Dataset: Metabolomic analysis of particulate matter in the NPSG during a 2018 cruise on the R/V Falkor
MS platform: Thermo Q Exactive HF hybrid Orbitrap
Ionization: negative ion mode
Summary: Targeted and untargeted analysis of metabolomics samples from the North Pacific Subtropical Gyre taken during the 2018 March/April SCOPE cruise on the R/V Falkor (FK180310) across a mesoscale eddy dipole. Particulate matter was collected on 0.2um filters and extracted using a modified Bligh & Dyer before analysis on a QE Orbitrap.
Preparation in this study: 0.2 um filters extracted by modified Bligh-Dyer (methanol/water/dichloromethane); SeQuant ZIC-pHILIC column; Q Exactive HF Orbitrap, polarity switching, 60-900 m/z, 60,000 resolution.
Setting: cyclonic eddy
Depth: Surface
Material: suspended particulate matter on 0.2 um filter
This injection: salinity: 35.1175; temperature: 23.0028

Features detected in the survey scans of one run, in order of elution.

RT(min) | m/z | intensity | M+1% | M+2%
20.07 | 73.028 | 1.7e5 | - | -
20.08 | 644.291 | 1.6e5 | - | -
20.08 | 87.019 | 1.2e5 | - | -
20.10 | 833.726 | 3.6e5 | - | -
20.10 | 87.008 | 2.6e5 | - | -
20.10 | 380.890 | 2.1e5 | - | -
20.10 | 76.987 | 1.6e5 | - | -
20.11 | 304.902 | 6.1e5 | - | -
20.11 | 323.899 | 3.3e5 | - | -
20.11 | 146.035 | 1.9e5 | - | -
20.11 | 94.913 | 1.7e5 | - | -
20.11 | 724.761 | 1.7e5 | - | -
20.12 | 496.836 | 5.9e5 | - | -
20.12 | 842.724 | 2.9e5 | - | -
20.12 | 258.909 | 2.8e5 | - | -
20.12 | 310.935 | 2.0e5 | - | -
20.12 | 172.062 | 1.6e5 | - | -
20.12 | 225.968 | 1.4e5 | - | -
20.12 | 110.043 | 1.4e5 | - | -
20.14 | 841.712 | 2.8e5 | - | -
20.14 | 349.390 | 2.6e5 | - | -
20.14 | 177.078 | 2.2e5 | - | -
20.14 | 87.044 | 2.0e5 | - | -
20.14 | 190.073 | 1.6e5 | - | -
20.14 | 140.046 | 1.5e5 | - | -
20.17 | 897.707 | 2.7e5 | - | -
20.18 | 663.807 | 3.6e5 | - | -
20.18 | 398.361 | 2.0e5 | - | -
20.18 | 199.170 | 1.7e5 | - | -
20.18 | 416.900 | 1.6e5 | - | -
20.18 | 369.386 | 1.5e5 | - | -
20.20 | 527.831 | 2.8e5 | - | -
20.20 | 173.082 | 1.3e5 | - | -
20.21 | 390.871 | 6.5e5 | - | -
20.21 | 352.868 | 2.9e5 | - | -
20.21 | 185.975 | 2.8e5 | - | -
20.21 | 838.056 | 2.5e5 | - | -
20.21 | 74.961 | 1.9e5 | - | -
20.21 | 61.037 | 1.9e5 | - | -
20.21 | 78.918 | 1.6e5 | - | -
20.23 | 227.342 | 3.2e5 | - | -
20.23 | 641.283 | 1.9e5 | - | -
20.23 | 855.725 | 1.9e5 | - | -
20.24 | 202.073 | 3.1e5 | - | -
20.24 | 133.059 | 1.6e5 | - | -
20.24 | 113.035 | 1.6e5 | - | -
20.26 | 629.783 | 5.0e5 | - | -
20.26 | 675.778 | 2.5e5 | - | -
20.26 | 593.809 | 2.3e5 | - | -
20.26 | 540.806 | 2.1e5 | - | -
20.26 | 705.797 | 2.0e5 | - | -
20.26 | 661.450 | 1.9e5 | - | -
20.26 | 69.008 | 1.8e5 | - | -
20.27 | 610.797 | 3.5e5 | - | -
20.27 | 504.324 | 2.2e5 | - | -
20.27 | 173.046 | 1.9e5 | - | -
20.27 | 365.871 | 1.9e5 | - | -
20.29 | 622.796 | 2.9e5 | - | -
20.29 | 76.969 | 1.9e5 | - | -
20.30 | 432.816 | 2.0e5 | - | -
20.30 | 292.912 | 1.9e5 | - | -
20.30 | 150.030 | 1.8e5 | - | -
20.32 | 549.818 | 5.8e5 | - | -
20.32 | 569.814 | 4.5e5 | - | -
20.32 | 508.851 | 3.4e5 | - | -
20.32 | 187.062 | 3.4e5 | - | -
20.32 | 720.768 | 2.1e5 | - | -
20.32 | 101.060 | 1.6e5 | - | -
20.35 | 284.898 | 3.0e5 | - | -
20.35 | 352.865 | 3.0e5 | - | -
20.35 | 457.838 | 1.7e5 | - | -
20.36 | 443.355 | 6.3e5 | - | -
20.36 | 682.767 | 4.8e5 | - | -
20.36 | 668.764 | 3.4e5 | - | -
20.36 | 177.946 | 3.0e5 | - | -
20.36 | 737.418 | 2.9e5 | - | -
20.36 | 80.916 | 1.4e5 | - | -
20.38 | 288.896 | 3.1e5 | - | -
20.38 | 845.725 | 2.8e5 | - | -
20.38 | 458.831 | 2.7e5 | - | -
20.38 | 610.291 | 2.6e5 | - | -
20.38 | 514.820 | 2.4e5 | - | -
20.38 | 451.342 | 2.3e5 | - | -
20.38 | 486.856 | 1.9e5 | - | -
20.39 | 676.110 | 2.3e5 | - | -
20.39 | 143.107 | 2.3e5 | - | -
20.39 | 311.882 | 2.1e5 | - | -
20.39 | 76.990 | 1.7e5 | - | -
20.41 | 157.051 | 5.9e5 | - | -
20.41 | 61.017 | 5.3e5 | - | -
20.41 | 788.731 | 3.4e5 | - | -
20.41 | 160.051 | 2.9e5 | - | -
20.41 | 114.935 | 2.4e5 | - | -
20.41 | 164.046 | 2.3e5 | - | -
20.41 | 606.783 | 2.2e5 | - | -
20.42 | 65.997 | 6.6e5 | - | -
20.42 | 61.027 | 3.0e5 | - | -
20.42 | 137.035 | 2.9e5 | - | -
20.42 | 111.019 | 2.9e5 | - | -
20.42 | 177.078 | 2.7e5 | - | -
